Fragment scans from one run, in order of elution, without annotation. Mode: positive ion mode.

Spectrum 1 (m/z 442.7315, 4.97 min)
84.0826 13
88.0406 12
92.0601 14
112.0879 14
119.0491 11
129.0998 14
130.0524 11
135.0821 11
136.0758 80
137.0819 17
141.1019 11
147.0441 41
173.1278 20
185.1026 16
187.1089 15
201.1250 12
203.1070 15
210.1570 11
225.1673 14
233.1206 16
239.1524 33
253.1664 44
256.1797 11
268.1745 14
270.1879 14
271.0591 100
272.0616 20
419.2376 12

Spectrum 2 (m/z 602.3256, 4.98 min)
87.0569 14
120.0811 14
127.0523 15
129.1011 100
131.0819 17
136.0753 27
147.0452 20
159.0753 32
169.0982 20
171.1477 94
172.0701 23
172.1517 19
175.1194 23
184.0739 15
199.1450 26
201.1203 14
216.0985 40
229.0921 20
230.0758 15
260.1951 22
276.1711 35
285.1221 24
330.1384 26
359.1181 20
388.2888 24
401.2061 16
530.1851 16
535.3583 14

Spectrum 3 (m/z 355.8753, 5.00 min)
84.0824 25
86.0976 7
91.0557 4
111.0919 4
113.0712 25
119.0494 5
127.0843 6
129.1021 100
130.1045 7
136.0748 39
139.0879 8
141.1015 9
147.0447 5
161.0741 8
163.0402 4
169.0961 6
186.1240 8
191.0819 9
197.1624 5
198.1254 8
208.1073 13
224.1733 5
226.1174 9
247.1425 6
275.1382 4
292.1637 10
297.1891 5
325.1907 4

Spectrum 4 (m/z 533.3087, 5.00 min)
84.0820 16
86.1016 11
113.0710 30
119.0504 6
129.1024 100
130.1042 13
136.0747 36
139.0866 7
161.0731 8
186.1232 31
197.1649 15
209.1577 7
214.1199 20
226.1179 14
243.1425 9
245.1855 9
247.1430 6
292.1651 22
293.1702 8
299.1522 7
317.1566 6
342.2152 8
373.2787 7
377.1790 6
431.2022 10
502.2789 9
505.2723 8
530.2715 15

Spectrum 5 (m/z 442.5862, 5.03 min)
84.0821 2
91.0557 3
119.0495 7
129.1019 11
136.0763 5
147.0443 36
148.0472 5
271.0595 100
272.0631 16
273.0645 3
433.1078 4

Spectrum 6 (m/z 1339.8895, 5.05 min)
271.0591 100
272.0625 18
273.0630 3
433.1112 29
434.1138 8
725.2031 37
726.2073 17
727.2091 4
887.2568 58
888.2596 30
889.2637 11
890.2638 2

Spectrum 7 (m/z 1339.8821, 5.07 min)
271.0572 100
272.0599 19
273.0624 3
433.1077 34
434.1096 7
435.1110 3
725.1993 43
726.2019 16
727.2063 6
887.2521 61
888.2548 31
889.2573 11
890.2592 3

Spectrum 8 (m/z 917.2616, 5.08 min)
271.0571 100
272.0599 16
301.0668 32
302.0697 6
433.1075 15
434.1112 4
463.1171 5
755.2102 18
756.2127 8
757.2150 2
917.2603 10

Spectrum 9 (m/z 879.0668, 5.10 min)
121.0281 3
129.1004 14
133.0545 3
147.0410 15
147.0784 4
185.1608 6
244.1261 3
271.0562 100
272.0598 19
273.0606 5
289.0667 9
293.0961 7
326.1672 5
374.1969 5
433.1074 17
456.2711 5
570.3175 7
725.1964 17
726.2039 10
736.3854 3
737.3934 3
742.8937 5
759.3894 3
792.4332 5
865.4664 30
865.9667 35
866.4683 16
866.9662 9

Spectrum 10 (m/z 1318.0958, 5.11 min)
147.0717 9
246.1398 9
271.0558 93
272.0594 12
289.0610 12
293.0944 10
301.0634 10
433.1084 16
434.1135 16
570.3031 14
591.3338 9
687.8451 8
725.2003 31
726.1952 10
763.4586 9
792.4310 8
865.4686 100
865.9695 98
866.4658 48
866.5756 8
866.9684 25
867.4724 10
887.2448 40
888.2551 15
917.2562 20
918.2736 14
919.2779 11
947.3309 8

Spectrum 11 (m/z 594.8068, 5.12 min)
84.0827 22
120.0798 67
127.0505 26
129.1010 54
136.0731 22
155.0806 29
183.1457 38
201.1203 22
208.1048 25
209.0907 44
226.1158 26
227.1133 22
243.1421 22
255.1069 24
262.1481 23
271.0578 27
351.0821 26
376.1898 26
425.2106 32
450.2596 37
486.2527 100
486.7547 51
487.2562 26
539.2493 67
540.2577 24
542.7946 30
590.5543 23
594.8054 65

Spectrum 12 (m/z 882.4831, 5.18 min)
121.0278 1
129.1017 1
136.0717 1
147.0441 3
147.0767 1
177.0592 1
183.1559 1
185.1639 1
221.0905 1
271.0595 19
275.0912 1
283.0613 1
289.0710 3
293.0966 2
294.1014 1
326.2415 1
399.1254 1
433.1120 3
725.2097 2
726.2149 1
770.3335 1
866.4874 2
867.4990 1
872.4727 1
872.9949 1
873.4922 1
879.4789 1
882.4826 100

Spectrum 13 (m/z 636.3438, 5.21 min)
84.0827 22
115.0873 19
120.0824 29
129.1011 100
147.0773 49
183.1162 18
183.1482 28
185.1647 38
200.1390 20
201.1224 26
205.0961 18
207.1116 23
229.1171 22
263.1757 20
276.1701 37
293.1832 25
298.1060 36
298.1382 28
313.1533 19
315.1332 22
316.1463 25
326.1695 31
358.1698 18
404.2335 19
487.2521 28
491.2623 26
502.2981 19
570.3226 19

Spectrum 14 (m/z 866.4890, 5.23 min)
866.4885 100

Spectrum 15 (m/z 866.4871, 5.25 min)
147.0432 1
147.0743 1
271.0595 1
287.0493 1
289.0667 1
863.9789 1
864.4778 1
866.4869 100

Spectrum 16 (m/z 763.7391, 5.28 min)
110.0720 28
129.1041 35
136.0759 25
147.1095 10
169.0957 17
199.1419 13
201.1243 11
227.1025 9
271.0605 16
310.1096 9
346.7098 24
347.2140 9
361.2097 10
389.2152 14
410.7433 9
446.7346 100
447.2361 44
447.7360 12
470.2719 18
489.2787 28
489.7800 15
503.2786 44
545.8234 9
555.3430 9
559.8227 13
601.3347 11
622.0319 9
763.7361 11

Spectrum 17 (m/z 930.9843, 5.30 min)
120.0803 7
199.1059 6
212.1018 14
217.1326 12
219.1325 11
245.1266 12
246.1272 6
268.1264 6
271.0582 17
281.1200 8
299.1309 17
317.0634 11
346.1739 5
380.1884 11
398.2010 11
415.1849 8
433.2081 5
562.2469 7
616.3250 34
617.3292 10
807.9222 7
812.9128 7
813.4155 7
821.9181 12
822.4252 10
865.9281 6
922.4832 6
930.9828 100

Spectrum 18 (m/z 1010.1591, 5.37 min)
110.0709 28
129.1021 16
147.0417 100
159.0905 31
168.0654 17
181.1092 25
209.1029 22
222.1133 17
243.1504 12
268.0805 21
271.0573 52
272.0630 13
278.1033 12
289.0702 17
293.0985 73
294.1020 16
302.0949 13
306.1224 13
324.1301 33
340.2107 23
433.1056 19
538.1224 13
541.1068 19
542.1047 14
556.1423 20
638.3317 13
959.0501 14
1010.1641 38

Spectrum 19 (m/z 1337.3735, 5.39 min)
147.0435 80
148.0463 6
169.0498 12
231.1002 8
271.0586 75
272.0613 15
275.0886 6
293.1001 100
294.1046 18
295.1050 7
415.0778 5
433.1094 35
434.1143 9
513.1165 9
541.1086 22
542.1113 9
559.1220 23
560.1290 11
563.1461 6
583.1166 5
595.1639 8
638.3122 6
703.1600 14
704.1647 9
725.2069 6
726.2110 6
742.0815 6
887.2635 7

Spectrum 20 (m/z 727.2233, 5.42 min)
107.0513 3
129.1018 4
136.0758 2
147.0439 39
148.0473 4
187.0741 2
226.1159 2
257.0810 2
271.0596 100
272.0630 20
273.0685 6
275.0884 3
293.1016 12
622.0287 3
725.2043 6

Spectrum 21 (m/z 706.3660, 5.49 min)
86.0955 12
120.0794 33
129.1001 13
136.0747 10
201.1170 12
205.1147 20
243.1387 11
428.7338 11
486.2489 29
486.7479 20
487.2499 12
607.3050 16
626.8130 11
635.8203 25
636.3227 12
648.0825 11
655.3348 11
655.5874 11
678.8457 28
679.3463 11
679.8494 12
680.1003 16
680.3558 18
692.8409 100
693.3422 78
693.8452 48
694.3451 11
706.3636 36

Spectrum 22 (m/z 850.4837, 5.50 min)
87.0541 1
110.0768 1
120.0773 1
129.1021 3
147.0397 1
159.0907 1
162.0704 1
177.0521 1
184.1193 1
187.1421 2
204.0829 1
221.1004 2
222.0880 1
237.1201 1
249.0908 1
263.1283 2
271.0590 1
276.1294 1
318.1292 1
328.1886 1
436.1577 1
586.8163 1
660.3283 1
846.9440 2
847.4514 2
847.9484 1
848.4928 1
850.4814 100

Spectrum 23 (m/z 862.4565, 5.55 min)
86.0969 1
110.0688 1
129.1004 1
860.8706 1
862.4564 100

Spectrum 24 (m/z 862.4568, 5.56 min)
111.0567 1
129.1007 1
133.0486 1
145.0485 1
159.0882 1
163.0591 1
175.0706 1
259.0851 1
295.1065 1
309.1532 1
325.1365 1
338.1679 1
440.2522 1
445.2008 1
702.3690 1
824.3824 1
859.9935 1
860.6857 1
860.8027 1
862.4564 100

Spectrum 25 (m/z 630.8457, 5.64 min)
84.0836 24
86.0975 37
110.0713 27
120.0795 87
129.1022 100
136.0780 26
159.1160 24
166.0858 76
183.1490 47
185.1664 59
186.1671 24
201.1207 42
207.1091 34
211.1440 31
213.1571 34
235.1092 25
253.1174 100
254.1184 31
313.1513 27
325.1060 32
325.1870 24
326.1718 52
351.0866 46
358.1698 27
359.1629 25
376.7342 27
570.3289 31
571.3281 31

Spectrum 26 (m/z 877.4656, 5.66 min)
84.0832 32
101.0728 30
110.0721 29
111.0526 32
120.0785 36
129.1003 49
130.0792 29
136.0747 38
138.0512 32
142.1220 34
147.0453 31
168.0636 40
183.1462 31
197.1285 36
202.0812 29
204.0907 48
215.1428 38
244.1308 31
293.1074 31
314.0990 34
345.1808 36
379.1946 34
477.2399 30
499.2964 34
641.4037 34
675.3033 30
800.3330 29
877.4730 100

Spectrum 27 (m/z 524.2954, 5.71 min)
84.0463 3
84.0850 4
85.0288 7
97.0296 6
98.0651 4
98.9789 4
109.0296 4
109.0689 3
120.0830 7
127.0410 5
129.0582 12
129.1023 7
136.0764 5
145.0489 9
159.1183 3
166.0830 6
183.1519 4
205.1097 4
226.1188 3
263.1417 3
313.1528 3
383.3289 6
384.3303 3
398.3408 100
398.4408 3
399.3442 39
400.3481 10
401.3376 3

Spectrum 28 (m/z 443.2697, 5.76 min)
85.0299 3
129.0551 3
398.3414 100
399.3440 30
400.3473 4

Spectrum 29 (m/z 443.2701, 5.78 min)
85.0304 4
129.0546 3
398.3419 100
399.3444 31
400.3476 4

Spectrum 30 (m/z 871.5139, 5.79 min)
868.5101 100
869.5125 99
871.5132 9

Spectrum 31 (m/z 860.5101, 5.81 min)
852.5110 100
853.5123 56
854.5125 22
855.5204 7
856.5210 95
857.5240 54
858.5253 11

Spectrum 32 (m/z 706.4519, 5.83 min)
704.4371 1
706.4515 100

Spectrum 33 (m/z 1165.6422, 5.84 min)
852.5093 100
853.5120 55
854.5150 15
855.5198 4

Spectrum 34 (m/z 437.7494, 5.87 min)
85.0299 6
98.0972 5
129.0555 8
129.1005 3
147.0650 3
153.0532 2
171.0618 3
201.0035 3
398.3412 100
399.3434 42
400.3478 5
437.7483 6

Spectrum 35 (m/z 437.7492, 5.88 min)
81.0876 2
84.0943 2
85.0302 3
86.0959 4
98.0985 11
111.0441 7
111.0947 3
112.0524 2
127.0465 3
129.0537 10
129.1000 3
136.0766 3
147.0661 5
151.0459 5
157.0531 5
163.0590 3
183.1118 3
209.0935 3
237.1288 2
239.0896 3
376.7087 2
380.3250 2
398.3405 100
398.4302 4
399.3455 26
400.3477 9
401.3443 2
437.7501 9

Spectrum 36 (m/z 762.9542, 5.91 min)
86.0994 33
129.1013 24
141.1021 27
169.0970 53
173.1289 55
187.1438 42
201.1211 36
215.1365 50
226.1158 18
245.1844 37
246.1903 14
252.1333 100
253.1385 22
270.1439 77
271.1461 14
287.0986 14
355.2323 27
365.2162 17
383.2263 18
412.2916 15
514.3255 53
515.3242 14
572.3015 25
600.3005 15
631.8556 21
632.3568 24
641.3673 16
688.4009 15

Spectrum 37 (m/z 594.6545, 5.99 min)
86.0977 12
120.0814 39
121.0856 12
129.1022 59
201.1225 13
214.1186 16
217.1326 98
218.1469 69
219.1502 22
230.0764 23
233.1651 14
235.1048 13
240.1317 16
242.1850 14
245.1286 100
247.1444 28
263.1013 12
329.1423 19
331.2319 14
344.1962 72
345.1972 15
359.1183 17
394.2095 11
411.2479 19
463.2675 18
478.3034 14
491.2641 30
492.2621 12

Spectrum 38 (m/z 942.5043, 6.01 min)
86.0991 6
120.0809 10
129.1023 39
169.1332 6
173.1284 24
201.1219 23
202.1239 6
217.1315 7
218.1480 43
219.1509 7
230.0759 7
242.1839 6
245.1294 13
344.1959 10
345.1940 7
478.3000 9
479.3073 6
491.2662 9
580.2847 6
653.8127 6
821.4995 7
822.4943 7
841.9374 6
895.5208 6
938.5093 48
939.5121 65
940.5135 35
942.5032 100

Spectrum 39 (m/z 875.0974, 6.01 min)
86.0962 45
136.0756 49
148.0589 43
186.0862 67
195.0805 45
241.0816 70
259.0921 100
284.1970 48
299.1695 38
315.1288 58
341.2280 53
412.2621 42
444.1673 52
591.2242 44
696.3331 69
696.8290 60
704.3057 44
761.8500 73
762.3530 62
763.3459 37
804.3930 38
818.3924 90
818.9014 72
819.3917 48
854.4237 39
867.9223 49
868.4249 98
871.5121 74

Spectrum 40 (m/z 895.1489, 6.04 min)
120.0800 37
129.1023 84
134.0428 11
136.0732 11
147.0453 10
172.0701 13
217.1335 24
218.1495 57
219.1515 25
242.1853 12
245.1293 36
246.1336 10
247.1443 14
263.0988 13
335.1318 16
344.1942 24
478.3004 13
491.2659 16
504.2790 12
800.4358 13
801.4180 12
801.8945 12
821.4911 18
857.4728 10
866.4421 11
874.9266 13
875.4427 17
895.1483 100

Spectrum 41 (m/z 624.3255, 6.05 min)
120.0807 3
129.1015 2
173.1277 5
217.1334 3
218.1473 2
245.1286 4
331.9538 2
344.1951 4
393.9689 6
413.9749 3
415.9720 2
455.9874 2
475.9929 4
477.9866 6
540.0046 15
541.0093 2
558.0162 5
622.0283 100

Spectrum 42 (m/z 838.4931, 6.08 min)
101.1128 8
120.0827 14
129.1003 11
136.0764 17
147.1152 15
155.0897 8
166.0842 13
173.0910 8
193.1273 9
213.1580 8
215.1436 7
217.1334 11
218.1501 8
227.0951 12
229.1131 9
233.1467 12
245.1276 28
297.1895 12
299.2010 12
343.1763 8
344.1900 14
432.2598 8
481.2246 8
766.3933 12
827.3718 10
830.1251 8
836.4341 8
838.4946 100

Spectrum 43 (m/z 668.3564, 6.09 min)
84.0827 23
86.0979 17
120.0795 59
129.1023 80
136.0754 52
172.0710 26
173.1267 15
201.1222 29
217.1322 76
218.1482 51
219.1499 31
226.1171 16
231.0719 14
233.1642 19
237.1331 16
245.1283 100
246.1310 22
247.1423 32
254.1605 19
331.2327 15
335.1344 23
344.1970 46
345.1977 17
411.2456 21
463.2679 15
478.2977 26
491.2634 24
577.3665 17

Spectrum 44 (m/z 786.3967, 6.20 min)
84.0829 14
86.0984 15
116.0735 24
120.0810 46
129.1039 28
136.0750 20
166.0851 46
172.0716 14
173.1279 42
201.1228 26
217.1323 91
218.1338 15
219.1474 14
230.0739 20
237.1241 15
240.1312 16
245.1284 100
246.1291 25
263.1015 16
265.1545 38
335.1381 14
344.1951 47
345.1970 20
509.2750 60
510.2679 16
566.7912 14
580.2902 15
653.8186 14

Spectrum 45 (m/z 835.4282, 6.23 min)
84.0818 12
86.0986 22
120.0792 14
129.1017 17
166.0893 15
173.1273 34
183.1165 13
201.1216 16
217.1332 53
218.1351 19
219.1487 23
245.1286 100
246.1302 12
247.1407 21
265.1533 34
282.1858 13
344.1935 50
345.2035 19
430.1977 11
504.2815 10
509.2731 61
510.2762 36
510.7455 16
559.3069 14
573.7791 10
689.8486 11
703.8525 12
835.4238 14

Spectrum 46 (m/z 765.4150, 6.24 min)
101.0731 30
120.0810 85
129.1024 42
159.0293 22
166.0852 20
183.1119 40
213.1544 21
229.1184 100
240.1356 19
241.0820 23
258.1078 41
276.1327 64
326.1699 33
357.1767 42
360.1571 29
375.1866 33
398.7098 41
405.1708 28
425.2360 27
440.2167 21
448.2457 21
505.2276 27
522.2479 21
538.3320 19
618.3155 20
681.3894 26
707.3802 28
754.0098 19

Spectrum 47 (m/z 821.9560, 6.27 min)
118.0874 49
120.0806 77
129.1017 47
165.1009 46
183.1126 45
185.1633 48
229.1179 75
230.1165 47
241.0798 31
258.1082 54
276.1331 77
326.1702 28
341.2488 29
357.1740 67
372.1919 37
375.1830 66
389.2189 33
405.1765 35
425.2355 31
455.2558 41
504.7907 51
505.2934 32
522.2546 52
561.3321 34
584.3389 100
635.3422 41
763.4180 29
821.9584 48

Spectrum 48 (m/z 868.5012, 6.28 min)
84.0796 2
86.0981 3
101.1128 3
109.0689 2
116.0743 4
119.0513 3
120.0776 5
127.1060 2
129.1023 5
143.1214 4
151.0505 2
157.0960 2
185.1080 2
190.0724 3
211.1443 3
213.1636 3
216.1167 2
226.1758 3
263.1431 5
285.0860 2
401.2418 2
508.8360 2
550.2828 2
575.3430 3
584.3250 2
719.0555 2
837.5377 2
868.5066 100

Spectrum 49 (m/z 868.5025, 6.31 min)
86.0951 3
116.0713 6
120.0797 3
125.1016 3
129.0614 6
129.1006 3
167.1085 6
171.1261 3
181.1231 3
186.1347 3
187.0895 3
187.1627 4
213.1614 3
213.2007 3
217.1357 5
231.1784 3
326.1877 4
359.1217 3
408.1938 3
412.2702 3
543.2716 3
662.8198 3
743.3481 3
798.5059 4
821.9498 3
848.8946 3
866.4893 3
868.5023 100

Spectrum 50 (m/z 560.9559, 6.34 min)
85.0926 90
102.0627 41
109.0713 50
110.0742 50
129.0978 100
132.9896 43
136.0756 64
145.0461 41
145.1036 43
146.0632 51
167.0822 55
168.1041 41
171.1702 41
195.1441 65
221.1380 46
230.1395 41
243.1562 42
250.0062 43
285.1698 41
293.1115 47
297.0085 49
340.9345 48
363.0493 53
385.1913 46
418.1805 50
422.1379 43
474.2376 43
510.2631 46

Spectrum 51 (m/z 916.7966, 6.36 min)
147.1139 24
228.1331 33
260.1971 46
261.0906 23
301.1123 25
414.1941 29
487.3221 44
530.2321 28
574.7574 24
575.2529 23
616.3627 24
631.7775 47
632.2759 28
673.3881 100
674.3891 34
697.2979 34
697.8005 36
761.8193 45
772.4563 69
773.4552 35
818.3610 44
818.8576 41
861.3940 31
875.4067 38
883.4896 38
900.5109 72
901.5143 32
902.5095 23

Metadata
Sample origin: Solanum tuberosum
Mass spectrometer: maXis Impact
Sample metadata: method: C18 reversed-phase, positive polarity, maXis Impact; flesh color: Red; material: potato tuber; strain: Mountain Rose; treatment: Microwaved
Study: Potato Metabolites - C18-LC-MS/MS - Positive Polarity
